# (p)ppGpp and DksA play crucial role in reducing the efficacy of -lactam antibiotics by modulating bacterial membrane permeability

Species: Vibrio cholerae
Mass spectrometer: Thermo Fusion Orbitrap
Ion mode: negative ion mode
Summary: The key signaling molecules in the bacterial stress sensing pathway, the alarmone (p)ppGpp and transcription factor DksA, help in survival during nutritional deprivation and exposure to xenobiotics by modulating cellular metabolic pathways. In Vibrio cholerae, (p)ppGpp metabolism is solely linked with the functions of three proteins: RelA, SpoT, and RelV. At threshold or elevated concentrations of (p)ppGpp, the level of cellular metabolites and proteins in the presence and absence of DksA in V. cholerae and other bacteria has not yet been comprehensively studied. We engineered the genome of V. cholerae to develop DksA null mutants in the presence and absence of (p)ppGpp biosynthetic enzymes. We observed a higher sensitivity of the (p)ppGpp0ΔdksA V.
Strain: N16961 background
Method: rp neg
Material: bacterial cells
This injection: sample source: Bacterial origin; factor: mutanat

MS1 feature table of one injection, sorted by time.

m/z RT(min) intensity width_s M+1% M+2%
658.9863 0.85 1.1e4 9 - -
91.0143 0.85 1.0e4 12 - -
124.8944 0.85 1.0e4 23 - -
172.8678 0.85 8.6e3 11 - -
279.7673 0.85 8.0e3 18 - -
126.8809 0.85 7.7e3 9 - -
277.7703 0.85 6.9e3 12 - -
138.9067 0.85 4.8e3 32 - -
164.9272 0.88 1.9e4 37 - -
456.0664 0.88 1.7e4 5 - -
276.9885 0.88 1.5e4 41 - -
399.0467 0.88 1.5e4 37 - -
218.8173 0.88 1.2e4 5 - -
319.8456 0.88 1.2e4 5 - -
303.0125 0.88 1.1e4 7 - -
168.9489 0.88 1.1e4 18 - -
248.9317 0.88 7.5e3 9 - -
166.9243 0.88 6.1e3 51 - -
159.8600 0.88 5.0e3 18 - -
224.9107 0.91 3.1e4 11 - -
255.8839 0.91 2.5e4 11 - -
177.9126 0.91 2.5e4 14 - -
230.9913 0.91 2.5e4 11 - -
290.9941 0.91 2.1e4 9 - -
72.9929 0.91 2.1e4 175 - -
122.8940 0.91 2.0e4 18 - -
272.9323 0.91 1.6e4 12 - -
393.0442 0.91 1.4e4 11 - -
226.8241 0.91 1.3e4 14 - -
408.9768 0.91 1.2e4 7 - -
799.2369 0.91 1.1e4 7 - -
213.8893 0.91 5.7e3 7 - -
136.8623 0.91 4.8e3 14 - -
230.9817 0.91 4.4e3 9 - -
251.0774 0.94 1.6e4 7 - -
132.9951 0.94 1.5e4 11 - -
304.9918 0.94 1.4e4 9 - -
253.8269 0.94 1.3e4 23 - -
332.9820 0.94 9.1e3 9 - -
261.8134 0.94 8.8e3 18 - -
257.0070 0.94 8.3e3 19 - -
380.0156 0.94 8.1e3 35 - -
199.0377 0.94 7.2e3 16 - -
399.8881 0.94 5.7e3 9 - -
238.9577 0.94 5.3e3 11 - -
326.9650 0.94 5.2e3 7 - -
341.9295 0.97 2.9e4 9 - -
202.9778 0.97 2.3e4 11 - -
216.9667 0.97 2.2e4 11 - -
445.0215 0.97 2.0e4 9 - -
227.9369 0.97 1.9e4 11 - -
331.9478 0.97 1.5e4 7 - -
273.9424 0.97 1.4e4 9 - -
133.0285 0.97 1.3e4 9 - -
256.8221 0.97 1.1e4 27 - -
475.9510 0.97 1.1e4 9 - -
174.9828 0.97 1.0e4 11 - -
144.9597 0.97 9.7e3 11 - -
229.9360 0.97 8.9e3 11 - -
267.0360 0.97 8.7e3 9 - -
312.9761 0.97 7.3e3 7 - -
322.9558 0.97 7.0e3 7 - -
302.0490 0.97 6.7e3 14 - -
367.9063 0.97 6.4e3 14 - -
467.0033 0.97 6.3e3 7 - -
133.4229 0.97 5.9e3 9 - -
290.9715 0.97 5.8e3 9 - -
146.9232 1.00 3.5e4 11 - -
457.0505 1.00 3.0e4 12 - -
234.9396 1.00 3.0e4 11 - -
299.9191 1.00 2.0e4 21 - -
281.9138 1.00 1.7e4 12 - -
283.9028 1.00 1.6e4 12 - -
103.9201 1.00 1.4e4 64 - -
255.9290 1.00 1.3e4 11 - -
248.9219 1.00 1.2e4 35 - -
215.9368 1.00 1.2e4 7 - -
239.9739 1.00 1.2e4 11 - -
320.9554 1.00 1.1e4 9 - -
236.9349 1.00 1.0e4 9 - -
126.9491 1.00 9.2e3 9 - -
479.0322 1.00 8.9e3 9 - -
342.9373 1.00 7.4e3 9 - -
289.8903 1.00 6.4e3 18 - -
200.9891 1.00 6.0e3 11 - -
439.9062 1.00 4.7e3 7 - -
338.8305 1.00 4.4e3 18 - -
222.9973 1.03 1.4e4 11 - -
391.9005 1.03 8.5e3 48 - -
126.8904 1.03 4.6e3 14 - -
164.9570 1.05 3.4e4 55 - -
482.1872 1.05 2.5e4 7 - -
68.9956 1.05 2.4e4 7 - -
258.8192 1.05 1.3e4 25 - -
299.9325 1.05 8.8e3 11 - -
148.9496 1.05 6.4e3 28 - -
340.9932 1.05 6.0e3 44 - -
253.0120 1.05 5.7e3 14 - -
873.2738 1.05 5.0e3 9 - -
289.9369 1.05 4.7e3 9 - -
